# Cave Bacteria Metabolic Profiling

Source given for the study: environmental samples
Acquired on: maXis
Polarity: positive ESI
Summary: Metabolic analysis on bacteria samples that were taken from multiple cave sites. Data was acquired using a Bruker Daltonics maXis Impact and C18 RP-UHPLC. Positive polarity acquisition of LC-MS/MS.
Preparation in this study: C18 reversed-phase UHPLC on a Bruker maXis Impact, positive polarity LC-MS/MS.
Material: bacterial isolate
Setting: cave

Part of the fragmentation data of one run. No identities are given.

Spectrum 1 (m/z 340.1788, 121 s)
144.0817: 999
110.0730: 359
155.0909: 334
180.0770: 326
288.1086: 311
166.0843: 236
120.0783: 234
266.1204: 234
134.0746: 198
141.1025: 198
314.1026: 190
271.0689: 165
284.1353: 161
147.0758: 155
253.0600: 152
145.0901: 149
251.0450: 144
305.1252: 135
105.0554: 126
226.1223: 124
269.0595: 124
130.0598: 123
314.0738: 121
120.0634: 116
72.0016: 113
186.0915: 113
195.0254: 113
152.0564: 112
167.1490: 110
274.0458: 109
296.0673: 109
140.0083: 107
224.8508: 107
211.1494: 106
107.0492: 104
209.0899: 104

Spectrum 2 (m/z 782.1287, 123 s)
144.0812: 999
622.0264: 240
161.1074: 205
145.0845: 176
162.1127: 56
623.0314: 40
513.4375: 33
419.4971: 31
85.0169: 29
126.0980: 28
120.0844: 27
566.8922: 27
644.6367: 27
244.1205: 26
539.4507: 26
144.1165: 26
467.0523: 26
180.1842: 25
325.1341: 25
538.9892: 25
550.0303: 24
158.9986: 24
143.0766: 23
279.0543: 23
263.1335: 23
584.4332: 23
286.1756: 22
400.0949: 22
394.1649: 22
163.1155: 22
172.0883: 22
390.0948: 22
623.1472: 22
571.0885: 21
146.0880: 21
314.0789: 21

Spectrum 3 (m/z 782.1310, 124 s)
144.0810: 999
161.1095: 189
145.0824: 185
622.0290: 136
143.0697: 42
623.0356: 40
225.1252: 39
162.1065: 34
129.0729: 29
61.9329: 28
244.1229: 26
354.6612: 25
592.0406: 24
655.2430: 24
129.1045: 23
146.0900: 23
632.4857: 23
611.5504: 23
483.0559: 22
71.9526: 21
591.4846: 21
105.0532: 21
566.5607: 21
598.3110: 21
138.8493: 20
146.0540: 20
439.1461: 20
521.9719: 20

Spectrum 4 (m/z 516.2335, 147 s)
302.1361: 999
155.0828: 330
187.1088: 288
244.1310: 200
205.0830: 151
303.1380: 148
514.2630: 128
127.0884: 115
147.0770: 101
129.1029: 99
201.1251: 80
148.0615: 73
217.1214: 61
130.0485: 58
244.1673: 52
175.1196: 48
158.0953: 48
116.0717: 46
284.1248: 42
217.0842: 40
304.1415: 40
285.1177: 38
199.0702: 36
203.0689: 36
256.1291: 36
286.1075: 36
213.0904: 35
173.0929: 35
102.0554: 34
252.1351: 33
226.1528: 33
304.1191: 33
187.0736: 32
215.1030: 31
341.1828: 31
173.1315: 30

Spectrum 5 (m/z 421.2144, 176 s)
141.1049: 999
253.1216: 818
350.1762: 777
185.0950: 765
157.0997: 715
169.0995: 569
166.0888: 509
120.0830: 288
207.1157: 248
235.1105: 229
256.1323: 199
167.0840: 176
142.1075: 149
351.1793: 140
213.1263: 134
203.1062: 131
110.0734: 114
421.2151: 114
254.1244: 106
187.0755: 98
238.1216: 91
116.0725: 84
263.1056: 80
129.1033: 78
229.1584: 77
217.1202: 77
98.0624: 74
170.1004: 69
403.1986: 65
158.1018: 61
136.0787: 60
186.0981: 58
332.1651: 56
173.1320: 55
211.1125: 55
206.0851: 53

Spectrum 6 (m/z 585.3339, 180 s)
344.1875: 999
227.1065: 724
199.1113: 507
226.1224: 364
229.1223: 314
357.2179: 242
131.1203: 217
242.1532: 212
345.1903: 199
573.3218: 165
229.1580: 155
225.1272: 129
247.1329: 118
486.2630: 107
585.3326: 105
198.1268: 104
197.1314: 100
129.1048: 100
86.0987: 97
101.0728: 88
244.1326: 87
208.1032: 80
155.0839: 77
183.1161: 76
339.2070: 74
228.1111: 71
209.0975: 70
214.1574: 70
211.1479: 63
340.1931: 62
181.1004: 59
574.3266: 58
326.1772: 57
472.2451: 57
454.2377: 55
148.0633: 51

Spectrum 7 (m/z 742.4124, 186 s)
742.4110: 999
284.1298: 606
397.2156: 527
496.2852: 476
383.1995: 461
528.2398: 378
643.3407: 270
468.2891: 264
595.3542: 230
213.0910: 223
369.2206: 197
197.1315: 155
155.0848: 143
497.2888: 138
282.1141: 122
169.1367: 119
285.1338: 112
247.1339: 102
398.2179: 101
355.2029: 95
300.1615: 90
644.3469: 87
254.1555: 83
384.2029: 81
529.2411: 81
567.3604: 76
213.1644: 73
185.1674: 68
469.2924: 68
381.1819: 67
596.3602: 62
256.1345: 62
370.2228: 60
229.1588: 58
244.1691: 57
244.1350: 56

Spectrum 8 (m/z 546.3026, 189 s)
233.1332: 999
261.1281: 515
279.1386: 178
376.1925: 168
234.1361: 137
136.0783: 128
116.0727: 116
143.1204: 98
262.1311: 93
268.1707: 66
171.1158: 49
377.1967: 44
183.1527: 26
280.1422: 25
200.1436: 24
197.1326: 21

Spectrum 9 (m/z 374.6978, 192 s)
244.1716: 999
167.0863: 947
147.1167: 559
185.0965: 515
217.1393: 393
130.0899: 256
129.1060: 229
233.1017: 222
120.0844: 195
84.0832: 152
226.1608: 149
245.1730: 134
122.0629: 134
102.0577: 123
245.1350: 121
104.0555: 114
216.0939: 110
242.1562: 100
84.0473: 98
197.1328: 74
94.0673: 70
168.0866: 64
186.1005: 62
139.0898: 60
195.0827: 59
140.0739: 57
86.1002: 56
211.1475: 54
209.1330: 53
110.0747: 53
243.1421: 51
188.0770: 49
218.1421: 41
227.1544: 38
215.0887: 36
131.0928: 36

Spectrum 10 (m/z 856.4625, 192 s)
643.3459: 999
284.1306: 671
397.2173: 560
644.3483: 287
496.2880: 263
856.4602: 236
369.2216: 169
610.3323: 139
186.1286: 103
230.1190: 100
285.1343: 90
155.0857: 89
229.1598: 87
398.2195: 78
645.3486: 72
709.4047: 72
468.2930: 69
497.2897: 68
214.1241: 68
497.2485: 58
256.1346: 56
611.3351: 50
370.2267: 45
300.1634: 42
247.1341: 40
625.3339: 37
710.4055: 33
213.1665: 30
302.1581: 28
383.1997: 28
593.3098: 28
301.1598: 28
243.1417: 27
399.2310: 26
417.2225: 26
244.1362: 26

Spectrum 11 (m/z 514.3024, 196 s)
229.1620: 999
159.0817: 132
187.0768: 117
230.1644: 102
183.1549: 56
241.1250: 21
328.2311: 20

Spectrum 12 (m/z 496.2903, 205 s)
183.1548: 999
266.1209: 894
351.2118: 791
183.0816: 250
352.2146: 171
238.1246: 149
267.1228: 126
184.1579: 107
211.1508: 99
169.0660: 79
379.2064: 72
328.2309: 59
155.0861: 49
231.1745: 43
141.0693: 36
240.1779: 35
171.1183: 34
283.1446: 31
215.1458: 31
227.1076: 28
120.0842: 28
229.1211: 28
115.0891: 24
200.1163: 23
127.0899: 23
228.1109: 22
380.2108: 22
199.1138: 21

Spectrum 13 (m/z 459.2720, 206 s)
263.1458: 999
360.2007: 606
169.1380: 228
197.1336: 178
264.1495: 153
361.2041: 133
126.0586: 109
98.0630: 76
195.1172: 56
217.1386: 34
348.1977: 30
167.1224: 30
229.1610: 27
215.1438: 26
166.0916: 24
170.1417: 23
116.0724: 21
120.0829: 21
198.1370: 20

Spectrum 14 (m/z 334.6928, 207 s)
201.1289: 999
167.0859: 541
156.1059: 493
212.1084: 386
229.1595: 371
195.0820: 293
125.0745: 284
141.1053: 217
184.1109: 201
309.1517: 199
86.0991: 174
239.1441: 159
183.1535: 130
166.0921: 107
120.0826: 101
153.0694: 94
267.1418: 92
263.1453: 92
202.1294: 90
136.0667: 88
98.0273: 88
168.0904: 83
150.0577: 78
183.1178: 72
122.0634: 67
264.1427: 67
138.0949: 66
110.0733: 65
139.0909: 64
240.1449: 60
213.1104: 60
204.1275: 55
157.1117: 53
110.0276: 52
110.0984: 50
115.0890: 50

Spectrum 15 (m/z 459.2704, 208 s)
263.1455: 999
360.1994: 694
169.1375: 250
197.1327: 210
264.1479: 175
361.2017: 142
126.0579: 93
98.0622: 86
195.1167: 68
229.1585: 33
170.1391: 32
215.1435: 32
167.1228: 31
166.0903: 31
120.0834: 29
362.2039: 29
217.1396: 25
348.1971: 24
459.2681: 22

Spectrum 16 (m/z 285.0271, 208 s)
108.0468: 999
156.0150: 651
92.0522: 585
130.0184: 179
110.0733: 145
157.0181: 82
178.1379: 79
93.0557: 69
130.0685: 62
109.0487: 60
154.0877: 46
223.1606: 44
84.0801: 39
158.0105: 36
251.1549: 35
131.0214: 35
146.0668: 35
132.0169: 34
116.0727: 34
120.0577: 31
91.0575: 30
84.0434: 28
86.0995: 27
184.0770: 27
95.0625: 26
110.0968: 26
120.0859: 26
158.0638: 25
211.0940: 24
245.1360: 23
129.1065: 21
192.1270: 21

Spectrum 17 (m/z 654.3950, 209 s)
427.2633: 999
326.2137: 370
428.2658: 250
211.1480: 209
229.1590: 207
200.1429: 179
330.2088: 176
183.1530: 134
244.1345: 101
556.2839: 96
314.1768: 86
216.1019: 84
308.2019: 78
228.1390: 76
195.1172: 74
327.2163: 71
443.2577: 67
312.1982: 60
212.1070: 58
595.3278: 57
233.1533: 56
217.1326: 54
213.0925: 53
167.1219: 52
325.1924: 46
441.2459: 44
126.0577: 44
331.2110: 43
86.0988: 43
326.1776: 42
245.1336: 41
557.2849: 40
429.2667: 39
116.0716: 35
155.1207: 32
440.2600: 31

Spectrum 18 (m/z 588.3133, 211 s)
344.1880: 999
227.1074: 619
199.1119: 424
217.1376: 396
229.1221: 278
345.1903: 197
245.1315: 167
247.1335: 114
491.2581: 109
588.3137: 95
228.1104: 89
120.0826: 83
326.1768: 68
263.1537: 67
183.1166: 61
183.1523: 59
218.1413: 58
200.1145: 46
211.1478: 46
378.1748: 40
246.1357: 36
374.1775: 36
346.1895: 34
377.1872: 33
230.1238: 32
212.1081: 29
229.1564: 28
492.2610: 26
326.2114: 24
235.1581: 23
281.1159: 21
213.0914: 20

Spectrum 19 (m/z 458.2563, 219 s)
229.1577: 999
263.1429: 939
217.1383: 749
120.0826: 746
244.1649: 708
110.0723: 691
84.0826: 677
116.0718: 660
197.0949: 629
430.2669: 620
141.1039: 584
199.1857: 563
129.1058: 553
360.1970: 546
215.1418: 541
245.1336: 508
156.0813: 486
169.1359: 472
188.0712: 453
230.1612: 446
348.1923: 436
203.1230: 420
127.0871: 415
155.0847: 410
232.1067: 398
183.1494: 396
130.0680: 393
130.0526: 391
201.1252: 389
413.2325: 386
148.0623: 377
310.1543: 377
195.1157: 362
213.0912: 360
227.1762: 355
115.0880: 353

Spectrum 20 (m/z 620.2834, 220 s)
217.1363: 999
245.1315: 730
360.1950: 394
261.0941: 360
183.1513: 357
211.1467: 350
263.1425: 336
233.0984: 321
229.1576: 268
116.0721: 248
341.1858: 192
326.2115: 189
185.0942: 185
218.1393: 176
246.1361: 162
167.0854: 142
120.0824: 137
244.1335: 136
361.1986: 132
540.0107: 128
209.1324: 100
237.1284: 95
340.1342: 86
358.1482: 83
267.1488: 82
472.2264: 81
293.1641: 76
181.0749: 71
327.2178: 70
152.0853: 68
362.1841: 64
294.1579: 63
110.0713: 62
98.0608: 61
147.0782: 60
212.1498: 58

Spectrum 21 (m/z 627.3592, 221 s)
383.2344: 999
229.1583: 971
286.1806: 449
155.0843: 253
245.1320: 223
384.2370: 220
217.1371: 219
627.3583: 201
230.1614: 126
530.3046: 89
183.1519: 65
127.0888: 65
287.1833: 62
337.2277: 58
360.1964: 55
252.1371: 50
270.1488: 46
365.2216: 45
399.2069: 44
120.0813: 38
263.1425: 35
218.1396: 34
246.1344: 34
531.3061: 30
385.2368: 30
240.1730: 29
302.1529: 25
156.0862: 24
342.1857: 20

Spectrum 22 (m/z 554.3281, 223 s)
263.1436: 999
360.1974: 907
326.2122: 438
229.1584: 423
327.2145: 86
195.1155: 67
126.0574: 64
171.1524: 61
230.1614: 53
201.1264: 47
167.1201: 42
199.1466: 42
200.1429: 29
98.0617: 23
213.1260: 22

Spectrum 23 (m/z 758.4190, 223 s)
344.1871: 999
588.3110: 331
227.1065: 261
217.1370: 200
345.1892: 180
245.1313: 134
589.3136: 122
268.1702: 114
758.4200: 97
199.1111: 90
229.1210: 73
491.2557: 66
387.2440: 48
247.1322: 44
471.2304: 41
326.1765: 39
415.2386: 39
590.3174: 34
228.1093: 32
218.1390: 31
171.1156: 29
659.3484: 28
316.1690: 28
246.1340: 25
346.1914: 23
492.2608: 22

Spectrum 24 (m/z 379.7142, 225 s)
217.1369: 999
245.1322: 735
120.0827: 467
199.1119: 416
227.1068: 366
171.1145: 268
143.1205: 257
183.1161: 254
229.1217: 228
141.1036: 209
118.0883: 201
268.1689: 196
169.1000: 183
344.1867: 174
169.1371: 131
110.0732: 128
316.1702: 96
218.1403: 95
197.1313: 89
326.1760: 85
102.0568: 82
200.1159: 78
246.1358: 70
183.1563: 68
269.1719: 58
228.1109: 56
342.1858: 53
84.0468: 52
129.1018: 52
244.1314: 50
197.0927: 48
310.1483: 48
245.1678: 47
194.1242: 46
288.1758: 45
240.1766: 44

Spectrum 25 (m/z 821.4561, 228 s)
215.1436: 999
437.2107: 864
169.1373: 561
272.1652: 460
409.2159: 458
550.2963: 401
338.1404: 358
385.2513: 341
607.3189: 262
438.2149: 218
155.0849: 211
581.3748: 189
197.1324: 135
229.1589: 118
367.2398: 106
410.2175: 99
608.3234: 99
310.2170: 91
551.2987: 85
582.3792: 84
216.1452: 82
386.2528: 66
522.3015: 59
339.1436: 53
273.1692: 48
339.2456: 47
268.1696: 46
170.1395: 46
439.2158: 44
530.3066: 40
127.0888: 40
419.1994: 37
821.4534: 36
254.1545: 34
360.1931: 33
552.2985: 30

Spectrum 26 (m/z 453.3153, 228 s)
243.1746: 999
340.2290: 715
183.1526: 247
211.1479: 174
244.1777: 116
341.2318: 107
98.0628: 91
146.1206: 83
126.0581: 78
215.1421: 75
195.1179: 61
86.0976: 54
229.1596: 53
342.2375: 43
167.1574: 40
110.0725: 40
116.0735: 38
211.1831: 37
112.1135: 36
120.0828: 36
184.1543: 33
245.1820: 31
167.1213: 29
179.1225: 24
212.1487: 23
98.0975: 23
308.2019: 22
84.0856: 20
453.3138: 20

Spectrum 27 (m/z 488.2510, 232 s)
116.0731: 999
134.0727: 961
229.1578: 624
247.1610: 537
259.1227: 504
226.1227: 438
326.2117: 369
173.1317: 360
183.1521: 317
129.1054: 298
307.1476: 282
290.1245: 270
197.1288: 254
120.0835: 241
275.1563: 241
135.0750: 215
86.0993: 209
198.1331: 195
110.0722: 191
178.1009: 190
102.0572: 189
263.1429: 189
241.0889: 182
259.0963: 166
341.1542: 164
305.1295: 163
248.1637: 157
156.1416: 156
244.1227: 152
260.1548: 148
288.1447: 143
233.1071: 142
362.1500: 140
199.1470: 139
130.0526: 135
213.1248: 135

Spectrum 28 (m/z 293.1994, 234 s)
230.1098: 999
212.1014: 769
248.1220: 584
194.0896: 399
175.0724: 250
120.0823: 247
257.1235: 227
140.1101: 212
139.0448: 177
249.1251: 174
144.1064: 173
213.1033: 168
239.1153: 161
157.0545: 149
231.1087: 122
181.0954: 120
193.1274: 120
234.1004: 117
193.0766: 114
171.0700: 113
232.0994: 108
189.0846: 107
214.1094: 105
153.0631: 103
143.0419: 95
143.0958: 95
110.0753: 94
202.1307: 90
91.0553: 87
127.1184: 87
139.1313: 87
95.0609: 86
203.0184: 86
195.0943: 85
105.0860: 84
112.0570: 82

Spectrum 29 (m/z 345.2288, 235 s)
110.0742: 999
223.1604: 577
178.1384: 335
251.1558: 313
229.1598: 124
206.1335: 99
224.1631: 81
111.0764: 67
234.1282: 63
116.0736: 57
252.1601: 57
183.1539: 46
138.0681: 46
179.1396: 42
86.0987: 36
83.0636: 35
166.0647: 32
319.2205: 30
162.1083: 29
330.1977: 28
233.1474: 26
93.0467: 25
230.1653: 25
95.0628: 24
120.0828: 23

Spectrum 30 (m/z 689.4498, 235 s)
229.1601: 999
251.1554: 450
223.1602: 293
689.4492: 242
439.3008: 189
230.1637: 148
110.0738: 140
461.2966: 106
183.1534: 98
211.1488: 96
491.2432: 74
686.3770: 65
217.1365: 63
440.3033: 58
224.1631: 51
252.1573: 50
687.3828: 47
178.1384: 43
462.2986: 41
245.1327: 40
342.2459: 40
120.0832: 40
326.2133: 37
263.1471: 33
360.2020: 33
492.2477: 33
138.0706: 31
189.0904: 31
206.1352: 29
212.1093: 28
394.1851: 27
324.2345: 26
433.3040: 26
552.3865: 24
184.1591: 24
217.0842: 23

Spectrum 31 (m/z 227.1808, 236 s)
214.0609: 999
182.0877: 611
181.0804: 289
183.0918: 151
215.0656: 130
225.1457: 102
154.1634: 72
213.0513: 70
154.0669: 67
173.0321: 60
86.1004: 58
155.0665: 55
156.0808: 47
180.0742: 44
114.0908: 37
184.0983: 36
129.0601: 35
201.0680: 35
183.0610: 34
186.0396: 34
156.0478: 31
84.0794: 27
82.0665: 26
138.0858: 26
171.1204: 26
114.1119: 25
192.1477: 25
62.9679: 25
85.0427: 25
153.1467: 25
178.0864: 25
187.0567: 25
49.9291: 24
213.8611: 24
106.0011: 23
225.1927: 23

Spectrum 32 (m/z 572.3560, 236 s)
473.2853: 999
376.2299: 376
169.1375: 345
217.1380: 334
245.1336: 326
197.1324: 273
474.2884: 265
279.1766: 215
360.1984: 147
572.3550: 136
120.0835: 134
195.1164: 108
263.1453: 104
126.0574: 101
377.2322: 95
183.1543: 82
229.1588: 81
167.1206: 77
211.1489: 71
198.1392: 66
475.2872: 62
199.0899: 58
342.1880: 57
98.0627: 56
326.2112: 52
246.1364: 49
170.1424: 48
361.2038: 46
136.0791: 43
413.2573: 40
213.1269: 37
184.0811: 35
110.0729: 34
280.1791: 33
441.2560: 32
183.0957: 32

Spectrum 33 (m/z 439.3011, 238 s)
229.1589: 999
183.1520: 699
116.0732: 683
437.2472: 628
211.1476: 586
326.2127: 557
223.1613: 457
266.1727: 403
263.1527: 398
110.0735: 351
120.0821: 323
134.0776: 295
234.1311: 291
206.1318: 290
214.0567: 281
247.1609: 278
215.1434: 265
213.0924: 255
86.0986: 242
126.0592: 240
130.0688: 226
184.1542: 214
212.1054: 213
226.1601: 212
275.1578: 206
182.0874: 183
230.1607: 177
298.2101: 177
197.1316: 176
233.1425: 174
325.1955: 171
207.1345: 167
245.1357: 167
252.1621: 162
394.1955: 162
216.0990: 160

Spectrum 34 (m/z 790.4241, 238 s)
383.2347: 999
229.1586: 833
790.4249: 809
286.1800: 273
384.2378: 257
261.1270: 214
530.3033: 184
233.1308: 176
360.1960: 173
120.0822: 149
230.1622: 138
155.0837: 130
408.1949: 125
245.1309: 108
183.1511: 103
361.1997: 100
217.1360: 96
531.3123: 88
136.0778: 86
326.2109: 83
244.1331: 75
627.3610: 73
287.1848: 70
390.1840: 62
215.1451: 61
252.1393: 60
302.1561: 60
263.1432: 59
505.2540: 59
562.2739: 56
337.2272: 56
365.2233: 55
126.0583: 54
563.2734: 47
211.1480: 44
399.2107: 43

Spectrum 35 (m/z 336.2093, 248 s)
120.0810: 999
171.1493: 534
169.1318: 213
182.1176: 189
195.1134: 177
103.0546: 171
199.1444: 168
86.0967: 156
98.0615: 142
217.1313: 141
121.0824: 124
167.1184: 121
110.0738: 119
126.0547: 106
279.1710: 99
132.1021: 97
168.1198: 87
197.1274: 70
211.1447: 68
301.1575: 68
245.0913: 64
245.1270: 63
196.1205: 61
213.0984: 61
271.1416: 61
328.1174: 58
151.1195: 57
159.0386: 56
47.9588: 54
294.1762: 54
183.1155: 51
84.9583: 50
223.1428: 49
266.1852: 47
296.9616: 47
123.0849: 47

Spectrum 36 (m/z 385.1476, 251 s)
213.0744: 999
299.1094: 609
205.1319: 536
281.0989: 445
195.0651: 304
201.1228: 259
255.1132: 258
282.1031: 242
120.0813: 222
146.0593: 203
211.1443: 201
136.0777: 191
197.1228: 187
110.0715: 186
207.1105: 181
173.1295: 179
219.1403: 176
301.1294: 168
178.1240: 167
243.1515: 165
298.1733: 165
91.0547: 162
183.1490: 162
229.0973: 156
221.0951: 153
194.1166: 151
351.0846: 151
103.0548: 150
209.1275: 146
383.1325: 142
217.1324: 140
307.1359: 140
224.1272: 136
210.1566: 131
184.0810: 128
257.0893: 128

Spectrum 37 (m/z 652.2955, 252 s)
652.2947: 999
552.2774: 421
539.2130: 243
439.1958: 218
229.1539: 174
211.1448: 170
183.1471: 127
553.2825: 120
245.1140: 90
116.0698: 85
144.1005: 84
215.1395: 82
326.2084: 78
244.1302: 72
360.1916: 70
120.0812: 69
213.1579: 66
314.1751: 63
396.1476: 63
217.1334: 62
245.1352: 61
538.3564: 61
540.2146: 60
227.1054: 59
147.0756: 56
183.1126: 54
257.1385: 54
309.1807: 49
438.2100: 48
212.1455: 48
312.1938: 47
263.1405: 46
313.1078: 46
251.1335: 46
361.1917: 46
156.0820: 46

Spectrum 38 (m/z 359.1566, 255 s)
144.0825: 999
274.1019: 160
145.0848: 138
143.0727: 73
317.1463: 72
236.1192: 70
341.1437: 68
110.0731: 58
116.0696: 51
187.0886: 40
359.1581: 38
251.1298: 34
251.1605: 34
301.1324: 34
295.1545: 32
233.1390: 31
115.0549: 31
120.0804: 31
210.0700: 30
178.1325: 29
216.0828: 29
129.1052: 28
136.0793: 28
200.0956: 28
276.0903: 28
190.0635: 27
112.0211: 27
297.1352: 27
312.1596: 27
227.1004: 27
261.1388: 26
297.1440: 26
209.1048: 25
198.0696: 25
183.1198: 24
237.1169: 24

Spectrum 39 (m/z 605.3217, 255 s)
229.1558: 999
230.1598: 202
136.0762: 188
326.2106: 186
183.1515: 179
365.2158: 106
86.0992: 99
360.1933: 90
330.1462: 89
217.1333: 86
224.1412: 83
116.0710: 82
236.0964: 81
263.1386: 79
215.0873: 78
406.2001: 78
461.2399: 78
221.1270: 76
310.2125: 74
170.0625: 73
130.0650: 72
155.0828: 72
341.1864: 72
266.1682: 72
345.1038: 72
144.0800: 70
244.1275: 67
181.1010: 65
245.0767: 65
532.1508: 65
215.1397: 64
382.1849: 63
231.1638: 63
197.1325: 62
316.1774: 62
143.1271: 61

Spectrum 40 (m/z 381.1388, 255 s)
381.1390: 999
116.0703: 336
110.0710: 305
134.0726: 266
292.1749: 233
120.0810: 218
215.1385: 198
107.0508: 173
275.1539: 173
247.1566: 165
207.1129: 161
267.1378: 154
291.1489: 151
210.0697: 142
259.1120: 138
347.0984: 138
328.1831: 136
166.0930: 135
169.1374: 135
136.0757: 132
250.0727: 130
208.1162: 125
266.1717: 124
171.0807: 119
197.0805: 119
290.1400: 118
291.1081: 117
139.0530: 114
166.0648: 113
149.1221: 110
155.0832: 108
84.0471: 105
173.0793: 102
224.1098: 101
223.1606: 99
338.1351: 99
